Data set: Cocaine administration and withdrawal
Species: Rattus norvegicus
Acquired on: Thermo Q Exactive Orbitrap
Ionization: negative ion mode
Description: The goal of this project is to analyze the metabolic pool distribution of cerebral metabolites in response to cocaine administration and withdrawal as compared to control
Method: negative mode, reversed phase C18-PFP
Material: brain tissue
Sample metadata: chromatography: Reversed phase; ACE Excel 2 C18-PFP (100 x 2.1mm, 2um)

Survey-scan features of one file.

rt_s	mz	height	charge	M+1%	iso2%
147	165.0	9.7e3	1	18	-
147	192.1	9.3e3	1	22	-
147	880.3	6.6e3	1	76	-
147	253.2	6.2e3	-	-	-
147	485.1	5.4e3	-	-	-
147	195.1	5.3e3	-	-	-
148	275.1	1.4e4	-	-	-
148	468.1	8.1e3	-	-	-
148	446.2	9.4e3	-	-	-
148	457.0	6.9e3	-	-	-
148	578.2	6.1e3	-	-	-
149	749.2	3.7e4	-	-	-
149	227.2	1.1e4	-	-	-
149	829.7	7.3e3	-	-	-
149	297.1	7.3e3	1	24	-
150	417.3	7.5e3	1	37	-
150	410.0	7.1e3	-	-	-
150	273.2	1.2e4	-	-	-
151	450.2	1.5e4	1	19	-
151	351.1	1.3e4	1	32	14
151	884.8	7.2e3	1	61	-
151	822.2	6.4e3	-	-	-
152	822.7	1.5e4	1	26	-
152	245.1	9.1e3	-	-	-
152	279.1	6.4e3	-	-	-
152	966.2	5.5e3	-	-	-
152	976.3	5.3e3	-	-	-
152	954.1	8.7e3	1	74	-
152	727.9	5.8e3	-	-	-
152	284.2	5.5e3	-	-	-
152	278.1	5.1e3	-	-	-
153	126.1	1.7e4	-	-	-
153	549.3	6.8e3	-	-	-
153	661.4	6.2e3	-	-	-
153	370.1	6.2e3	-	-	-
153	221.1	7.8e3	-	-	-
154	915.2	1.1e4	-	-	-
154	462.2	5.4e3	-	-	-
154	144.0	2.1e4	-	-	-
154	214.1	1.8e4	-	-	-
154	389.1	1.3e4	-	-	-
154	427.3	5.8e3	1	34	-
155	576.2	1.6e4	1	39	28
155	815.5	9.9e3	-	-	-
155	751.9	5.3e3	1	60	-
156	259.0	1.3e4	-	-	-
156	215.1	1.0e4	-	-	-
156	265.2	5.7e3	-	-	-
156	478.2	5.4e3	-	-	-
157	436.2	9.7e3	-	-	-
157	851.3	5.6e3	1	72	-
157	486.2	5.2e3	-	-	-
157	271.1	1.6e4	1	23	-
157	857.9	1.4e4	-	-	-
157	869.1	7.2e3	-	-	-
157	500.3	6.5e3	-	-	-
157	572.0	5.9e3	-	-	-
157	312.1	5.8e3	-	-	-
158	194.1	2.8e4	-	-	-
158	751.1	2.2e4	1	30	-
158	411.1	2.1e4	1	13	-
158	755.0	1.5e4	1	28	-
158	801.1	1.2e4	1	48	-
158	428.9	8.9e3	1	43	30
158	762.2	6.2e3	-	-	-
158	823.1	6.2e3	1	55	-
158	803.7	6.0e3	1	80	-
158	766.9	5.4e3	-	-	-
159	288.1	1.8e4	-	-	-
159	755.5	8.6e3	-	-	-
159	451.1	5.7e3	-	-	-
159	123.0	6.1e3	-	-	-
160	793.0	5.2e3	-	-	-
160	887.2	9.6e3	-	-	-
160	254.1	6.6e3	-	-	-
160	610.3	5.2e3	-	-	-
161	886.3	1.0e4	-	-	-
161	387.2	8.1e3	-	-	-
161	417.2	6.0e3	1	42	-
161	444.1	5.1e3	-	-	-
161	630.4	1.9e4	1	8	-
161	241.2	7.7e3	-	-	-
162	876.2	5.1e3	-	-	-
162	271.1	1.3e4	-	-	-
163	424.1	3.1e4	1	32	12
163	423.2	1.5e4	-	-	-
163	951.2	6.9e3	1	79	-
163	422.1	2.4e4	-	-	-
163	222.7	1.5e4	-	-	-
163	471.3	1.0e4	1	34	-
163	571.3	1.0e4	1	56	-
163	522.1	6.5e3	1	43	-
163	468.2	6.3e3	-	-	-
163	543.9	5.4e3	-	-	-
163	916.5	5.4e3	-	-	-
164	436.2	8.2e3	-	-	-
165	414.1	3.1e4	1	22	-
165	304.1	1.2e4	-	-	-
165	326.2	6.3e3	-	-	-
166	242.2	1.9e4	1	22	-
166	712.2	7.5e3	1	42	-
166	923.3	6.4e3	-	-	-
166	467.2	6.1e3	-	-	-
166	520.2	1.0e4	1	43	-
166	378.2	9.4e3	-	-	-
166	780.6	9.2e3	1	38	-
166	380.1	8.1e3	1	35	25
166	922.9	7.2e3	-	-	-
166	230.2	1.6e4	1	17	-
166	801.2	5.1e3	-	-	-
167	969.0	7.0e3	-	-	-
168	370.1	1.1e4	-	-	-
168	305.1	1.2e4	1	22	-
168	932.7	5.1e3	-	-	-
169	410.3	1.8e4	1	28	-
169	861.3	9.4e3	-	-	-
169	839.1	5.6e3	-	-	-
169	413.3	5.6e3	-	-	-
169	971.9	8.3e3	-	-	-
170	379.2	3.5e4	1	21	-
170	265.1	2.6e4	1	17	-
170	750.0	2.3e4	-	-	-
170	760.8	1.1e4	-	-	-
170	751.9	6.9e3	-	-	-
170	917.8	5.2e3	-	-	-
170	810.5	1.1e4	-	-	-
170	492.5	1.0e4	-	-	-
170	229.1	9.5e3	-	-	-
170	263.1	9.3e3	-	-	-
170	761.4	5.8e3	-	-	-
171	522.2	1.1e4	1	46	-
171	515.3	1.0e4	1	36	-
171	524.2	7.4e3	-	-	-
171	953.2	7.3e3	1	38	-
171	145.0	5.5e3	-	-	-
172	206.1	3.1e4	1	18	-
173	699.1	2.8e4	1	32	-
173	350.1	7.6e3	-	-	-
173	465.3	6.3e3	-	-	-
173	336.1	2.5e4	1	21	12
174	495.1	1.5e4	-	-	-
174	441.2	1.1e4	-	-	-
174	893.8	6.4e3	-	-	-
174	855.1	6.3e3	1	86	-
174	240.1	5.6e3	-	-	-
174	328.3	3.8e4	-	-	-
174	622.1	3.5e4	1	45	23
174	749.7	2.1e4	1	66	-
174	330.2	1.9e4	-	-	-
174	637.8	1.3e4	-	-	-
174	845.1	1.0e4	-	-	-
174	846.1	9.8e3	1	21	-
174	518.1	9.6e3	-	-	-
174	497.0	9.5e3	1	48	-
174	858.8	9.3e3	-	-	-
174	860.9	8.3e3	-	-	-
174	437.1	8.2e3	-	-	-
174	658.0	8.0e3	-	-	-
174	318.2	7.3e3	-	-	-
174	519.1	7.1e3	-	-	-
174	866.1	7.0e3	1	70	-
174	332.2	6.5e3	-	-	-
174	439.1	6.4e3	-	-	-
174	636.1	6.2e3	-	-	-
174	716.3	6.1e3	1	63	-
174	742.1	5.9e3	-	-	-
174	728.3	5.6e3	-	-	-
174	795.6	5.3e3	-	-	-
174	841.0	4.0e4	1	59	-
174	843.0	3.3e4	1	35	-
174	825.0	2.5e4	1	44	24
174	471.2	2.2e4	1	44	-
174	642.0	2.0e4	1	63	-
174	428.3	2.0e4	1	44	17
174	660.1	1.9e4	-	-	-
174	662.1	1.8e4	1	30	-
174	183.0	1.7e4	-	-	-
174	984.7	1.3e4	-	-	-
174	849.7	1.2e4	-	-	-
174	894.4	1.2e4	-	-	-
174	859.2	1.1e4	-	-	-
174	786.9	1.1e4	-	-	-
174	657.8	1.0e4	-	-	-
174	258.2	9.6e3	-	-	-
174	982.3	9.5e3	-	-	-
174	639.2	8.4e3	-	-	-
174	635.4	7.7e3	-	-	-
174	879.0	7.5e3	1	56	-
174	857.0	7.2e3	-	-	-
174	557.3	6.9e3	-	-	-
174	865.0	6.8e3	-	-	-
174	425.1	6.7e3	-	-	-
174	313.2	6.7e3	-	-	-
174	907.9	6.7e3	-	-	-
174	540.0	6.6e3	-	-	-
174	378.1	6.4e3	-	-	-
174	718.0	6.2e3	-	-	-
174	541.4	5.9e3	-	-	-
174	234.0	5.8e3	-	-	-
174	656.9	5.8e3	-	-	-
